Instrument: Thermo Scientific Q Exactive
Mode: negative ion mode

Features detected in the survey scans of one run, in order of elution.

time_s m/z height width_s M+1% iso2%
982 147.030 1.6e5 64 - -
983 96.939 5.7e5 2 - -
983 314.905 4.2e5 47 - -
983 143.071 1.1e5 158 - -
984 141.071 4.3e5 3 - -
984 141.069 3.3e5 2 - -
985 191.102 2.1e5 4 - -
985 78.981 1.6e5 4 - -
985 96.939 5.9e5 3 - -
985 87.009 2.6e5 2 - -
985 143.107 2.4e5 12 - -
985 78.936 2.0e5 2 - -
985 129.055 2.0e5 16 - -
986 97.001 4.6e5 2 - -
986 141.072 3.2e5 4 - -
987 96.939 5.6e5 6 - -
987 140.963 4.0e5 7 - -
987 87.009 2.4e5 2 - -
987 78.936 1.9e5 5 - -
987 158.925 1.4e5 36 - -
990 98.974 3.4e5 66 - -
990 412.882 2.0e5 42 - -
991 292.923 2.9e5 35 - -
991 97.000 5.4e5 4 - -
991 141.070 3.6e5 4 - -
991 191.103 2.6e5 5 - -
991 78.981 1.9e5 4 - -
992 97.000 5.1e5 2 - -
992 140.964 3.4e5 2 - -
992 190.936 2.5e5 2 - -
992 92.975 2.4e5 6 - -
992 78.937 1.8e5 2 - -
992 87.009 2.4e5 4 - -
992 115.076 1.8e5 4 10 -
993 140.962 3.1e5 2 - -
993 190.933 2.4e5 2 - -
993 78.936 1.6e5 2 - -
993 96.938 4.7e5 1 - -
994 97.000 5.2e5 2 - -
994 191.103 2.6e5 2 - -
994 96.939 2.5e5 1 - -
994 434.864 1.7e5 52 - -
995 159.965 1.9e5 63 - -
995 122.033 1.6e5 95 - -
995 96.939 5.0e5 1 - -
995 140.963 3.4e5 2 - -
995 190.935 2.6e5 7 - -
995 129.055 2.0e5 10 - -
995 78.936 1.7e5 2 - -
995 112.012 1.2e5 60 - -
998 140.964 3.4e5 2 - -
998 78.937 1.7e5 2 - -
998 96.999 3.8e5 3 - -
998 196.894 3.8e5 39 - -
999 141.070 3.4e5 7 - -
999 115.003 1.8e5 9 - -
1000 96.938 4.6e5 2 - -
1000 92.975 2.3e5 8 - -
1000 97.000 5.0e5 8 - -
1001 101.060 1.8e5 16 - -
1001 96.939 4.3e5 2 - -
1001 115.076 1.8e5 11 - -
1002 87.009 2.4e5 10 - -
1002 97.000 3.9e5 3 - -
1004 96.939 4.1e5 2 - -
1004 203.023 2.4e5 136 - -
1005 141.071 3.0e5 6 - -
1005 78.981 1.4e5 8 - -
1005 190.937 2.0e5 8 - -
1006 191.102 2.2e5 2 - -
1006 115.076 1.7e5 3 - -
1006 156.998 1.4e5 3 - -
1007 92.975 2.2e5 6 - -
1007 191.105 2.4e5 2 - -
1007 87.009 2.2e5 6 - -
1007 129.055 2.0e5 7 - -
1008 132.086 2.5e5 37 12 -
1008 96.939 3.9e5 3 - -
1008 96.999 3.3e5 1 - -
1009 96.939 3.9e5 6 - -
1009 143.107 2.4e5 6 - -
1012 141.070 2.6e5 8 - -
1012 213.085 2.0e5 33 - -
1012 97.000 3.6e5 6 - -
1012 143.107 2.5e5 3 - -
1013 92.975 2.2e5 8 - -
1013 141.069 2.0e5 2 - -
1013 140.962 2.5e5 3 - -
1013 78.936 1.1e5 3 - -
1013 190.934 2.2e5 3 - -
1015 191.103 2.2e5 4 - -
1017 85.999 2.8e5 75 - -
1017 78.981 1.2e5 4 - -
1018 191.106 2.1e5 2 - -
1019 96.938 3.1e5 4 - -
1021 97.000 3.0e5 3 - -
1021 92.975 2.0e5 10 - -
1022 105.038 4.4e5 24 - -
1022 96.939 3.0e5 5 - -
1023 154.947 1.3e5 23 - -
1026 97.000 2.7e5 5 - -
1027 96.939 2.6e5 2 - -
1027 143.107 2.5e5 15 - -
1027 190.936 2.3e5 13 - -
1027 140.964 2.1e5 2 - -
1028 96.938 2.2e5 2 - -
1028 154.947 1.4e5 6 - -
1029 143.107 2.7e5 8 - -
1029 141.071 2.1e5 4 - -
1030 227.005 1.1e5 80 - -
1031 96.938 2.7e5 2 - -
1032 101.061 2.1e5 53 - -
1032 97.000 2.7e5 5 - -
1032 141.070 2.2e5 8 - -
1032 191.104 1.9e5 13 - -
1034 154.947 1.4e5 2 - -
1034 96.938 2.6e5 2 - -
1034 146.966 2.4e5 14 - -
1034 156.998 1.6e5 35 - -
1036 96.999 2.6e5 3 - -
1036 115.003 1.8e5 70 - -
1038 145.042 2.0e5 6 - -
1038 154.947 1.6e5 5 - -
1039 145.153 2.0e5 7 - -
1039 141.069 1.1e5 2 - -
1039 96.939 2.5e5 2 - -
1040 92.975 2.0e5 11 - -
1040 227.101 4.8e5 30 - -
1041 146.966 3.5e5 19 - -
1041 141.070 2.0e5 12 - -
1042 154.947 1.7e5 3 - -
1042 105.038 3.8e5 33 - -
1043 243.075 2.0e5 32 - -
1043 141.068 1.3e5 2 - -
1044 278.000 4.1e5 35 - -
1044 247.990 1.3e5 38 - -
1045 241.086 1.7e5 30 - -
1045 265.057 2.9e5 30 - -
1046 154.947 1.7e5 4 - -
1046 320.047 1.1e5 27 - -
1048 146.095 1.3e5 29 - -
1048 96.999 1.9e5 12 - -
1048 96.939 2.4e5 2 - -
1049 76.970 2.1e5 55 - -
1050 145.043 1.8e5 3 - -
1050 140.964 1.8e5 3 - -
1050 154.947 1.7e5 5 - -
1051 143.107 2.6e5 42 - -
1051 96.939 2.5e5 3 - -
1051 140.963 1.8e5 2 - -
1051 190.934 1.6e5 8 - -
1054 172.957 3.8e5 69 - -
1054 146.966 2.4e5 12 - -
1054 196.994 1.7e5 68 - -
1054 313.931 1.6e5 37 - -
1055 141.071 1.8e5 7 - -
1055 145.043 1.4e5 10 - -
1055 235.953 6.8e5 47 - -
1055 92.975 1.9e5 29 - -
1056 156.998 1.6e5 11 - -
1057 96.938 2.3e5 4 - -
1057 136.991 1.3e5 90 - -
1058 190.934 1.8e5 4 - -
1058 154.947 1.7e5 4 - -
1058 191.102 1.7e5 4 - -
1058 141.069 1.4e5 2 - -
1059 140.964 1.7e5 11 - -
1059 156.998 1.6e5 19 - -
1060 96.939 2.4e5 9 - -
1061 154.947 1.5e5 2 - -
1064 101.061 1.9e5 15 - -
1064 156.001 2.3e5 104 - -
1066 87.009 2.3e5 4 - -
1067 138.019 5.1e5 134 - -
1067 115.076 2.0e5 70 - -
1067 141.070 1.6e5 6 - -
1069 76.970 2.0e5 9 - -
1070 141.071 1.3e5 4 - -
1071 190.936 2.6e5 14 - -
1073 105.038 3.1e5 6 - -
1073 96.999 2.4e5 5 - -
1074 96.938 2.4e5 2 - -
1074 140.962 1.5e5 2 - -
1074 198.983 2.7e5 110 - -
1075 252.924 1.9e5 22 - -
1075 190.936 2.7e5 2 - -
1076 87.009 2.4e5 11 - -
1076 236.952 2.9e5 71 - -
1076 190.934 2.6e5 2 - -
1076 85.029 1.4e5 2 - -
1076 272.883 1.2e5 17 - -
1076 191.106 1.8e5 4 - -
1077 154.947 1.5e5 2 - -
1077 234.913 1.2e5 27 - -
1077 196.894 3.1e5 8 - -
1077 254.913 2.8e5 20 - -
